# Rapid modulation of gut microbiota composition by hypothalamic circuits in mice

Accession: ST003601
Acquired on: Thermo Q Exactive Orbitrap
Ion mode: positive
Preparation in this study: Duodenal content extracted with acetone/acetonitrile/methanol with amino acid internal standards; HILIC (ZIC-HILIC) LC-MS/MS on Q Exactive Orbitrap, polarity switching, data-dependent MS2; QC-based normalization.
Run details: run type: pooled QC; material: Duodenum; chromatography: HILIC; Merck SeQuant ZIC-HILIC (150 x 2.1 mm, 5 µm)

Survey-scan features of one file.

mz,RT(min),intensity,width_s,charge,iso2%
91.052,17.85,1.3e5,13,-,-
331.198,17.85,8.0e4,13,-,-
164.920,17.85,4.4e4,83,-,-
284.171,17.85,3.9e4,71,-,-
150.091,17.85,3.1e4,289,-,-
216.196,17.85,2.8e4,99,-,-
246.156,17.90,7.6e5,13,-,-
167.118,17.90,8.0e4,32,-,-
513.309,17.90,6.2e4,16,-,-
114.100,17.96,4.9e4,45,-,-
302.243,18.01,9.3e4,19,-,-
319.197,18.06,6.7e4,26,-,-
287.244,18.06,4.7e4,13,-,-
138.116,18.06,4.6e4,93,-,-
276.166,18.12,9.8e5,13,-,-
349.208,18.12,2.9e5,13,-,-
232.140,18.12,2.5e5,16,-,-
298.148,18.12,9.1e4,13,-,-
110.060,18.12,8.9e4,58,-,-
275.171,18.12,8.0e4,13,-,-
380.326,18.12,2.8e4,80,-,-
186.076,18.12,2.8e4,132,-,-
170.165,18.17,7.6e5,16,1,-
305.182,18.17,1.1e5,16,-,-
291.185,18.17,7.1e4,13,-,-
294.227,18.17,3.1e4,145,-,-
132.003,18.17,2.9e4,83,-,-
228.007,18.17,2.8e4,29,-,-
250.122,18.17,2.7e4,16,-,-
211.108,18.17,2.7e4,71,-,-
141.113,18.23,5.9e5,32,-,-
118.066,18.23,1.9e5,16,-,-
160.076,18.23,1.1e5,23,-,-
396.310,18.23,4.4e4,238,-,-
292.227,18.23,4.0e4,45,-,-
135.092,18.23,3.6e4,26,-,-
224.128,18.23,3.0e4,45,-,-
83.052,18.23,3.0e4,39,-,-
150.112,18.23,2.9e4,58,-,-
152.118,18.23,2.7e4,90,-,-
